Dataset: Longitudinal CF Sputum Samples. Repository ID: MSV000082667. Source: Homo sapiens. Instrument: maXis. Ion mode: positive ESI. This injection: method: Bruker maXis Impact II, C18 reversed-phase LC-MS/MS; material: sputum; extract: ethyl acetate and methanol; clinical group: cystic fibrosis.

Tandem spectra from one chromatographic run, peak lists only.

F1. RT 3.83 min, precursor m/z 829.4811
* 201.1236,6
* 342.0934,6
* 434.3064,7
* 573.4213,12
* 578.3440,6
* 621.3147,6
* 671.3870,100
* 672.3900,16
* 677.8190,6
* 829.4844,21

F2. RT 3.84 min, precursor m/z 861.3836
* 279.1347,3
* 630.7879,3
* 680.2630,3
* 680.3422,3
* 810.0963,3
* 837.2637,3
* 839.2402,3
* 847.3528,4
* 854.8735,4
* 861.3795,100

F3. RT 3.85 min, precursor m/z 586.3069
* 120.0837,5
* 129.1036,6
* 159.0910,7
* 187.1078,5
* 217.0824,8
* 227.0721,8
* 243.1365,5
* 243.1711,100
* 244.1710,11
* 245.0763,36

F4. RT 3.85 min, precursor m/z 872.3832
* 860.9020,16
* 861.1305,36
* 861.3710,21
* 869.1315,56
* 869.3939,41
* 869.6263,62
* 869.8744,39
* 870.1258,20
* 870.3776,34
* 872.3799,100

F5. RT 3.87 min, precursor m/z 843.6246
* 368.2111,3
* 508.2231,3
* 572.2227,6
* 643.2218,5
* 644.2537,6
* 746.7597,3
* 749.5768,3
* 766.2487,3
* 787.8928,4
* 843.6261,100

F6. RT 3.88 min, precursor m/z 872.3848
* 843.3612,11
* 852.8545,11
* 860.8830,24
* 861.1370,45
* 861.3784,46
* 861.6425,29
* 870.4034,18
* 870.6318,43
* 870.8687,38
* 872.3798,100

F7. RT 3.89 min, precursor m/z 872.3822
* 843.6448,2
* 844.1230,2
* 861.1488,2
* 861.3798,2
* 861.8829,2
* 869.6338,2
* 870.3536,2
* 870.6204,3
* 870.8801,2
* 872.3814,100

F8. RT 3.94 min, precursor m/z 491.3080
* 102.0572,37
* 159.0907,36
* 203.1404,100
* 211.1493,36
* 263.1418,45
* 274.1237,37
* 284.1234,87
* 285.1557,39
* 468.3576,38
* 486.2619,39

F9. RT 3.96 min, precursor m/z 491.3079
* 86.0990,28
* 102.0557,26
* 120.0816,21
* 155.0850,22
* 203.1407,63
* 284.1242,100
* 383.2765,37
* 468.3655,50
* 469.3701,21
* 486.2574,21

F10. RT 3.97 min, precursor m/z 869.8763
* 279.1376,100
* 458.2352,26
* 544.2786,23
* 835.4316,27
* 843.1142,30
* 843.3842,46
* 843.6344,55
* 843.8741,30
* 844.6232,24
* 869.8831,65

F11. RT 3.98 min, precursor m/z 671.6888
* 120.0820,35
* 130.0651,27
* 136.0779,21
* 159.0933,44
* 263.1399,100
* 264.1467,18
* 669.1035,18
* 669.3016,35
* 669.4971,22
* 669.7009,17

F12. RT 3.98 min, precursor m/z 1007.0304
* 455.1339,5
* 495.2284,6
* 843.6288,5
* 861.8692,6
* 880.6302,4
* 886.4560,4
* 893.8807,4
* 1004.6957,5
* 1005.5285,5
* 1007.0281,100

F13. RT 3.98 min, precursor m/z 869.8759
* 136.0761,8
* 244.1302,14
* 279.1336,100
* 280.1394,20
* 835.4378,8
* 836.4444,8
* 843.1165,7
* 844.3819,7
* 857.4246,9
* 869.8767,34

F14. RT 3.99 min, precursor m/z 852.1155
* 843.6222,33
* 843.8962,28
* 844.1226,26
* 844.3913,19
* 844.6296,20
* 848.3474,27
* 848.4379,18
* 848.8717,17
* 849.4572,21
* 852.1235,100

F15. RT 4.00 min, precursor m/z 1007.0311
* 263.1331,5
* 544.7664,4
* 585.2858,4
* 691.3268,4
* 843.6301,4
* 860.8918,8
* 993.1337,4
* 1005.2072,4
* 1005.5032,9
* 1007.0280,100

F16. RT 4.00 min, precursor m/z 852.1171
* 807.9944,15
* 843.1221,52
* 843.3830,42
* 843.6246,30
* 843.8814,29
* 844.3662,44
* 848.8817,32
* 849.1200,23
* 849.4646,21
* 852.1208,100

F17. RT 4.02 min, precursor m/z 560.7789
* 132.1050,26
* 223.1096,79
* 231.1685,26
* 251.1030,61
* 380.1436,100
* 398.1676,55
* 480.2093,22
* 493.2287,29
* 494.2306,22
* 497.2333,26

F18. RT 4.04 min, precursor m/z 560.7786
* 132.1053,28
* 223.1080,100
* 231.1670,33
* 251.1031,74
* 287.1359,40
* 380.1445,91
* 381.1505,21
* 398.1651,84
* 493.2272,37
* 497.2345,21

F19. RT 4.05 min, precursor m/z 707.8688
* 231.1693,45
* 415.2546,100
* 416.2574,29
* 562.3226,46
* 583.7827,48
* 635.3306,29
* 640.3179,49
* 640.8266,36
* 649.3299,28
* 707.8683,84

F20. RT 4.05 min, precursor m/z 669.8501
* 103.0576,11
* 263.1393,100
* 264.1415,18
* 313.1569,38
* 323.1730,12
* 374.1663,11
* 457.2643,12
* 539.2497,28
* 587.3138,15
* 667.3595,14

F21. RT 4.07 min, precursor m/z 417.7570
* 86.0967,16
* 120.0824,40
* 129.1045,27
* 155.1187,14
* 166.0869,17
* 173.1284,100
* 201.1232,25
* 223.1052,15
* 228.1757,14
* 299.2118,24

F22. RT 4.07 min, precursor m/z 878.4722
* 279.1346,100
* 280.1387,24
* 407.1943,12
* 458.2339,25
* 557.3162,15
* 836.4305,15
* 872.7922,11
* 874.4617,17
* 875.4718,15
* 876.4630,16

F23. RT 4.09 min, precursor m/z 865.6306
* 860.6334,20
* 860.8732,32
* 861.1234,40
* 861.3815,100
* 861.6395,32
* 861.8800,49
* 862.1370,48
* 862.3928,19
* 862.6260,16
* 865.6360,43

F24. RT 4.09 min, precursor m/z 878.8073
* 279.1340,100
* 280.1368,13
* 293.1581,12
* 458.2380,18
* 557.3127,15
* 762.3278,9
* 835.4389,11
* 872.7972,13
* 873.1191,17
* 876.7874,9

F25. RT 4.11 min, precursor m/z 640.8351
* 120.0833,10
* 229.1218,12
* 229.1524,19
* 233.1579,13
* 263.1377,100
* 264.1443,24
* 323.1704,10
* 512.3077,11
* 585.2966,22
* 638.6782,11

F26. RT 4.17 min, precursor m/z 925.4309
* 342.1848,5
* 571.2974,5
* 665.6810,6
* 799.8929,5
* 861.9119,6
* 872.3783,6
* 919.0001,5
* 922.0091,100
* 922.4583,5
* 923.0071,33

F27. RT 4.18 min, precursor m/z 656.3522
* 120.0805,32
* 173.0559,36
* 230.0780,100
* 293.1101,35
* 349.1490,88
* 350.1517,33
* 377.1443,94
* 378.1439,39
* 472.2657,33
* 648.3685,30

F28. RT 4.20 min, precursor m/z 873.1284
* 279.1359,100
* 280.1374,39
* 458.2400,17
* 545.2912,14
* 557.3095,19
* 641.3300,16
* 835.4414,32
* 836.4438,21
* 869.1479,23
* 871.1422,18

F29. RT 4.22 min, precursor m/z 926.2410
* 318.1389,16
* 341.1779,18
* 438.2307,19
* 632.3419,62
* 633.3383,19
* 682.8488,16
* 732.3696,19
* 779.4036,28
* 922.0075,100
* 923.0234,55

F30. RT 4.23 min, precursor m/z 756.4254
* 129.1035,21
* 201.1239,14
* 229.1264,15
* 342.2075,27
* 359.2277,14
* 572.3166,16
* 662.3737,15
* 729.0796,16
* 747.4138,19
* 756.4254,100

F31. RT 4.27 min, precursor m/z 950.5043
* 116.0726,51
* 438.2255,16
* 472.2549,16
* 515.2762,15
* 535.2920,21
* 615.3341,26
* 729.3887,100
* 730.3950,46
* 780.4201,15
* 876.4600,38

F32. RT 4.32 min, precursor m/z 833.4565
* 215.1374,38
* 486.2671,29
* 584.8215,100
* 585.3201,62
* 585.8248,31
* 615.3410,26
* 665.3650,38
* 666.3629,34
* 801.4282,24
* 831.4531,24

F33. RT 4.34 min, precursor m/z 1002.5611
* 373.1860,22
* 669.3484,16
* 782.4209,52
* 783.4141,18
* 800.4299,54
* 801.4188,19
* 816.4620,14
* 895.4957,18
* 913.5176,35
* 1002.5638,100

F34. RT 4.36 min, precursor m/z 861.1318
* 187.1472,8
* 342.2006,11
* 505.2638,12
* 610.3396,11
* 691.8716,11
* 739.1172,10
* 749.4220,9
* 793.3622,12
* 832.4125,8
* 861.1346,100

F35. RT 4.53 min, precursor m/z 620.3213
* 207.1159,72
* 219.1505,71
* 235.1119,100
* 455.2462,81
* 468.0551,85
* 509.5749,91
* 514.2138,89
* 544.0737,78
* 606.8605,77
* 613.6536,88

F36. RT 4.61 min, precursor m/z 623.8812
* 187.1422,14
* 188.1484,7
* 215.1400,12
* 270.1521,6
* 296.9801,6
* 507.0385,4
* 548.3425,6
* 620.2855,6
* 621.5991,4
* 622.0309,100

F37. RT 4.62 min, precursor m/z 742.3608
* 86.0976,61
* 246.0926,70
* 333.1215,72
* 429.2313,58
* 545.7722,57
* 669.6843,61
* 690.7252,68
* 723.1442,73
* 735.9772,71
* 742.3586,100

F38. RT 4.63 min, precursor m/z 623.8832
* 98.0608,5
* 176.0492,5
* 187.1428,13
* 197.1361,5
* 265.0370,5
* 399.2167,5
* 537.3485,5
* 548.5930,5
* 622.0289,100
* 622.1738,5

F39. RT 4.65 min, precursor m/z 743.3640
* 104.0547,14
* 229.0697,14
* 246.0896,39
* 333.1199,26
* 448.2204,13
* 480.1973,12
* 564.3168,15
* 579.2517,22
* 734.3668,10
* 743.3651,100

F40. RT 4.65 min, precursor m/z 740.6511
* 187.1189,52
* 229.0629,54
* 246.0910,68
* 333.1297,54
* 475.7869,53
* 564.3193,62
* 579.2602,79
* 608.3002,51
* 677.8107,52
* 734.3641,100

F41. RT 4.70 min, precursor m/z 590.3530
* 200.1412,23
* 201.1215,25
* 212.1002,28
* 229.1208,65
* 231.1706,28
* 297.1925,19
* 298.1736,15
* 342.2024,100
* 441.2775,43
* 442.2661,65

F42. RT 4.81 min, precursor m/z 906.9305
* 132.9904,11
* 167.1006,10
* 246.0884,13
* 303.1613,13
* 378.1726,12
* 652.7887,10
* 694.3365,11
* 695.1931,10
* 737.8792,15
* 906.9265,100

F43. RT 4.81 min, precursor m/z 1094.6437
* 132.9805,9
* 229.1570,8
* 496.2998,15
* 666.4236,9
* 860.3683,9
* 866.4829,11
* 937.5627,8
* 955.9945,12
* 1030.5417,9
* 1094.6494,100

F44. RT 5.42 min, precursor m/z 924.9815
* 253.1156,5
* 619.8318,3
* 778.4506,4
* 868.4575,5
* 868.9568,4
* 890.7109,3
* 921.8307,3
* 922.0104,100
* 923.0175,22
* 924.9708,10

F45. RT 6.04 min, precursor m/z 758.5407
* 184.0733,100
* 284.1600,18
* 285.1596,14
* 299.2307,20
* 437.1953,25
* 440.3464,14
* 443.2917,14
* 723.4956,11
* 740.5193,12
* 758.5393,29

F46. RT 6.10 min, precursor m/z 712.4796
* 107.0873,4
* 110.0701,4
* 119.0852,7
* 280.2628,100
* 281.2677,14
* 298.2758,10
* 300.3013,5
* 410.2531,4
* 437.1951,19
* 438.2007,6

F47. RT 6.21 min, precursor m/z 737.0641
* 184.0726,100
* 249.1576,18
* 315.1354,13
* 437.1975,24
* 519.2934,16
* 551.4932,16
* 556.2823,14
* 596.3243,13
* 734.5687,47
* 735.5582,16

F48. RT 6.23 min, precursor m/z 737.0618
* 136.0824,9
* 184.0728,100
* 435.3118,9
* 437.1962,21
* 438.1947,12
* 467.1072,9
* 579.2926,9
* 707.0366,9
* 734.3937,9
* 734.5596,50

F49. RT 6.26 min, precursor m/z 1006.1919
* 136.0783,33
* 283.1301,100
* 284.1318,28
* 295.1092,27
* 343.1996,34
* 414.1706,85
* 415.1726,33
* 513.2366,44
* 965.1729,32
* 1004.5277,34

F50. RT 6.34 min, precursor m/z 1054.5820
* 212.1209,11
* 295.1561,8
* 358.1729,100
* 359.1781,14
* 471.2507,20
* 602.7144,7
* 965.5298,7
* 973.9071,7
* 1034.4948,7
* 1054.5836,45

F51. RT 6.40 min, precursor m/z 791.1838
* 184.0756,9
* 277.1557,3
* 339.2867,4
* 358.1713,3
* 603.5305,14
* 604.5335,6
* 605.5478,100
* 606.5474,47
* 607.5555,12
* 788.6060,6

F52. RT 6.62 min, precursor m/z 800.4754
* 104.1112,6
* 184.0748,39
* 185.0830,5
* 207.9978,5
* 211.2076,5
* 282.2801,100
* 282.3363,4
* 283.2833,27
* 300.2922,10
* 619.5173,5

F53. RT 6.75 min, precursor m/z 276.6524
* 104.1074,41
* 125.0015,20
* 139.0313,20
* 149.0134,22
* 154.9394,18
* 162.9463,18
* 163.0148,18
* 184.0745,100
* 216.9763,30
* 228.9767,34

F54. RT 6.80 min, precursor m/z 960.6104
* 339.2892,100
* 340.2880,19
* 480.3096,55
* 481.3126,14
* 496.3414,5
* 518.3367,5
* 544.3276,9
* 565.9839,5
* 754.9619,5
* 957.0487,7

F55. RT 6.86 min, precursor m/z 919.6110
* 339.2875,42
* 397.2644,13
* 422.3009,14
* 440.3109,76
* 441.3258,13
* 480.3082,99
* 481.3187,18
* 482.3617,100
* 483.3690,31
* 484.2739,16

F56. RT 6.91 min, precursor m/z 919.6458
* 339.2889,14
* 438.2969,24
* 462.2945,5
* 480.3104,15
* 480.3410,28
* 481.3087,8
* 481.3445,9
* 482.3590,100
* 483.3626,19
* 484.3672,5

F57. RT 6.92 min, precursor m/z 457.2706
* 176.9937,21
* 184.0773,5
* 211.9752,5
* 266.2825,7
* 387.2890,4
* 417.2366,100
* 417.3577,4
* 433.2039,8
* 451.2106,6
* 452.2109,7

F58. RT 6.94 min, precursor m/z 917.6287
* 339.2932,8
* 438.2957,16
* 462.2962,10
* 480.3434,100
* 481.3474,29
* 482.2620,6
* 482.3566,30
* 483.3649,6
* 544.3358,7
* 544.3647,7

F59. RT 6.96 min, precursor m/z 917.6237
* 339.2889,52
* 340.3039,26
* 438.2912,100
* 462.2871,42
* 480.3144,95
* 481.3197,34
* 482.2659,26
* 482.3555,38
* 483.3654,29
* 655.5613,26

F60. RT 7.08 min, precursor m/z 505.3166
* 86.0989,4
* 104.1086,100
* 125.0022,7
* 181.0290,7
* 184.0742,49
* 240.0996,13
* 334.3080,4
* 365.3018,21
* 366.3086,4
* 490.3569,4

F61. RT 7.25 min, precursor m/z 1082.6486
* 184.0722,4
* 185.1249,3
* 341.3047,100
* 341.3865,3
* 342.3102,14
* 480.3051,4
* 482.3220,64
* 483.3200,10
* 483.3790,4
* 621.7289,3

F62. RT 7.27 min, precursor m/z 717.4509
* 184.0738,100
* 200.1386,12
* 223.1045,6
* 240.1295,5
* 268.2260,5
* 339.2900,9
* 382.2680,28
* 450.3300,6
* 468.3756,5
* 495.3499,8

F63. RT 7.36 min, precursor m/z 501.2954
* 308.9379,3
* 341.3049,12
* 342.3016,3
* 443.2483,8
* 459.2116,3
* 461.2621,100
* 462.2658,6
* 477.2295,6
* 495.2428,3

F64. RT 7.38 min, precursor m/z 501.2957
* 164.0117,5
* 308.9467,3
* 341.3042,20
* 443.2540,16
* 461.2616,100
* 462.2672,12
* 477.2324,8
* 478.2327,3
* 495.2367,5
* 496.2430,3

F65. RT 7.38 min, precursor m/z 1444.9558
* 482.3223,100
* 483.3268,28
* 484.3291,5
* 524.3725,4
* 963.6385,46
* 964.6400,20
* 965.6394,8
* 966.6537,3

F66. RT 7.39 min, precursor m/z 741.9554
* 184.0735,100
* 341.3038,9
* 361.2626,4
* 378.2752,5
* 482.3317,15
* 512.2786,4
* 602.5273,4
* 603.5316,36
* 604.5397,13
* 605.5492,28

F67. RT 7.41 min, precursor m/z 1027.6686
* 104.1098,5
* 487.2814,3
* 508.3598,2
* 524.3679,28
* 525.3746,7
* 546.3528,100
* 547.3538,29
* 548.3666,7
* 679.3599,2
* 783.5480,3

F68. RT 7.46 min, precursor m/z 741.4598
* 120.0809,27
* 123.1194,9
* 184.0736,100
* 279.1691,7
* 320.1050,13
* 321.1105,9
* 361.2779,7
* 603.5366,17
* 604.5479,9
* 605.5463,7

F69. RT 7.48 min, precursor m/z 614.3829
* 138.0573,78
* 139.0572,19
* 168.0696,36
* 186.0767,38
* 204.0873,44
* 264.2686,100
* 366.1370,30
* 502.4982,20
* 520.5058,36
* 521.5068,22

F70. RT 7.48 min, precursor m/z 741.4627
* 107.0806,4
* 111.1221,4
* 184.0733,100
* 185.0736,9
* 279.1718,17
* 320.1055,15
* 366.1978,5
* 603.5381,30
* 604.5439,11
* 605.5585,5

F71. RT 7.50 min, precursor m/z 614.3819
* 138.0560,100
* 168.0681,72
* 169.0707,23
* 186.0785,30
* 204.0878,82
* 264.2698,78
* 265.2718,32
* 366.1387,41
* 520.5103,94
* 521.5063,38

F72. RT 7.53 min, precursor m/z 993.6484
* 204.0868,9
* 292.1095,6
* 366.1463,21
* 450.3286,8
* 468.3451,100
* 469.3482,18
* 470.3522,6
* 490.3226,8
* 524.3781,8
* 526.3081,10

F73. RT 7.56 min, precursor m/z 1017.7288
* 184.0770,12
* 366.1405,6
* 510.3842,9
* 532.3795,21
* 548.2969,13
* 549.3033,10
* 550.3848,100
* 551.3953,23
* 552.4015,10
* 658.2521,6

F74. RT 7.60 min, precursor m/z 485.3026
* 176.9951,12
* 294.3135,5
* 341.3029,10
* 364.9629,5
* 365.3001,7
* 427.2594,11
* 445.2689,100
* 446.2683,8
* 461.2409,5
* 479.2455,9

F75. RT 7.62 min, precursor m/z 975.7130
* 508.3745,100
* 509.3886,15
* 510.2886,12
* 510.3893,90
* 511.2932,7
* 511.3972,22
* 512.3938,9
* 530.3629,5
* 531.3471,5
* 631.6192,7

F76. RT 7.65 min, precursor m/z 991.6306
* 184.0709,7
* 201.1223,7
* 284.1958,9
* 466.3286,100
* 467.3310,13
* 468.3405,14
* 505.3032,7
* 526.3218,14
* 527.3132,9
* 530.3505,14

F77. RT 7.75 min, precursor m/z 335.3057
* 110.0989,10
* 135.0918,12
* 136.0994,30
* 149.1079,10
* 150.1148,8
* 153.1023,7
* 177.1483,9
* 184.0759,8
* 293.2998,7
* 335.3038,100

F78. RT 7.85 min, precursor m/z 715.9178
* 184.0756,100
* 204.0896,39
* 274.0927,18
* 337.2741,15
* 339.2912,27
* 340.2919,17
* 366.1364,22
* 478.3312,14
* 577.5172,54
* 652.4642,12

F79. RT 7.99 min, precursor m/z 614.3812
* 138.0573,100
* 168.0675,44
* 186.0772,36
* 204.0871,51
* 264.2694,75
* 265.2710,23
* 282.2791,20
* 366.1379,19
* 520.5084,49
* 521.5071,19

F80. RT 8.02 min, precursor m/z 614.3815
* 126.0592,25
* 138.0569,100
* 168.0655,45
* 204.0892,63
* 264.2695,98
* 265.2742,28
* 366.1434,25
* 502.4973,44
* 520.5110,56
* 521.5163,30

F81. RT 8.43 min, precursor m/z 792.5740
* 184.0738,100
* 185.0774,8
* 339.2888,6
* 341.3004,5
* 603.5348,6
* 604.5369,14
* 605.5501,92
* 606.5526,43
* 607.5559,10
* 733.5161,7

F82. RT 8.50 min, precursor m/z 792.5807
* 184.0745,97
* 185.0767,6
* 352.2840,7
* 603.5374,6
* 604.5391,10
* 605.5505,100
* 606.5514,54
* 607.5606,10
* 733.5136,8
* 792.5897,6

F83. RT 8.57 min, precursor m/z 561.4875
* 104.1095,100
* 105.0742,8
* 125.0011,37
* 165.1661,12
* 166.1721,9
* 181.0260,13
* 184.0744,89
* 245.2411,9
* 448.3820,7
* 501.3214,16

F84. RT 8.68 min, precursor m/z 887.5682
* 184.0755,32
* 184.1033,11
* 283.0204,27
* 341.3048,25
* 587.4258,10
* 605.5531,9
* 627.5322,100
* 628.5383,49
* 629.5377,27
* 630.5548,14

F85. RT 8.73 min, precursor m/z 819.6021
* 184.0743,100
* 185.0771,9
* 186.0786,6
* 613.5472,3
* 635.5418,6
* 759.5325,12
* 760.5273,7
* 761.5464,3
* 762.5477,4
* 819.6125,6

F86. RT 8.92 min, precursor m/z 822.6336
* 146.9831,7
* 184.0743,100
* 759.5273,11
* 760.5283,8
* 761.5455,12
* 763.5626,12
* 818.6008,8
* 819.6031,11
* 820.6165,12
* 822.6348,26

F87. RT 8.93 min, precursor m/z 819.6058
* 146.9852,12
* 184.0738,100
* 185.0774,7
* 613.5561,9
* 635.5410,14
* 759.5338,51
* 760.5319,29
* 761.5447,19
* 763.5612,15
* 819.6046,32

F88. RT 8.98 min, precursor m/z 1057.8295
* 337.2637,2
* 666.4807,18
* 667.4842,4
* 725.5548,100
* 726.5596,38
* 727.5672,13
* 728.5609,3
* 782.5580,3

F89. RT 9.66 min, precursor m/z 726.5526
* 146.9831,17
* 184.0758,44
* 337.2746,57
* 339.2898,40
* 363.2920,18
* 542.4893,100
* 543.4894,35
* 666.4825,96
* 667.4899,40
* 726.5551,17

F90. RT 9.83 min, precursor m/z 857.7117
* 184.0738,100
* 185.0777,6
* 262.2531,8
* 264.2667,4
* 500.4793,3
* 518.4896,16
* 842.6061,3
* 854.6910,8
* 855.7000,5
* 857.7127,3

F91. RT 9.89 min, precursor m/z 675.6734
* 163.0752,7
* 165.0898,10
* 184.0736,100
* 185.0756,7
* 207.2088,7
* 321.3204,10
* 337.2810,8
* 338.3383,18
* 339.3492,26
* 494.2788,6

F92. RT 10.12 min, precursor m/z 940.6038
* 413.1790,7
* 473.2632,9
* 565.2673,7
* 642.4362,7
* 695.3678,7
* 697.3864,8
* 725.6108,9
* 937.5914,12
* 937.6585,7
* 940.5981,100

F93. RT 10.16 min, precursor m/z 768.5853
* 146.9840,4
* 184.0742,100
* 185.0787,4
* 563.5393,4
* 627.5369,3
* 629.5454,3
* 709.5114,14
* 710.5151,4
* 711.5170,2
* 768.5878,15

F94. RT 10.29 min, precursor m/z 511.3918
* 116.0564,15
* 132.1049,16
* 140.1042,13
* 172.0797,16
* 294.3167,21
* 335.2882,11
* 352.3031,100
* 353.3045,29
* 363.2721,11
* 511.3971,40

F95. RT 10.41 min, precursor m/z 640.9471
* 117.0917,13
* 135.1167,14
* 173.1548,16
* 174.1629,14
* 313.2735,10
* 407.2770,11
* 581.4030,10
* 638.4703,12
* 639.4202,18
* 640.9486,100

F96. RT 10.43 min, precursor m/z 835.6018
* 146.9843,13
* 184.0759,100
* 185.0839,8
* 652.5372,12
* 771.4998,6
* 776.5850,8
* 777.5903,6
* 831.5692,15
* 832.5739,10
* 835.6053,8

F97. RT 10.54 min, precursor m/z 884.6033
* 184.0713,9
* 185.0755,3
* 204.1149,2
* 341.3049,2
* 492.4884,1
* 825.5206,2
* 839.5856,2
* 844.6082,1
* 882.0959,1
* 884.6023,100

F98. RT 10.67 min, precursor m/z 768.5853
* 86.1000,3
* 146.9819,7
* 164.0078,3
* 184.0741,100
* 185.0798,5
* 563.5384,6
* 627.5269,3
* 709.5109,15
* 710.5182,9
* 768.5897,14

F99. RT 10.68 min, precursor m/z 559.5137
* 109.0615,10
* 141.0950,9
* 205.1655,9
* 223.0994,8
* 313.1598,11
* 351.1544,8
* 383.2429,10
* 391.2118,9
* 447.2646,9
* 559.5165,100

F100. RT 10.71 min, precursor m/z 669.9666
* 115.1138,40
* 173.1569,26
* 231.1967,27
* 289.2355,19
* 347.2813,21
* 370.1596,18
* 666.9869,23
* 667.4899,22
* 667.9877,22
* 669.9683,100
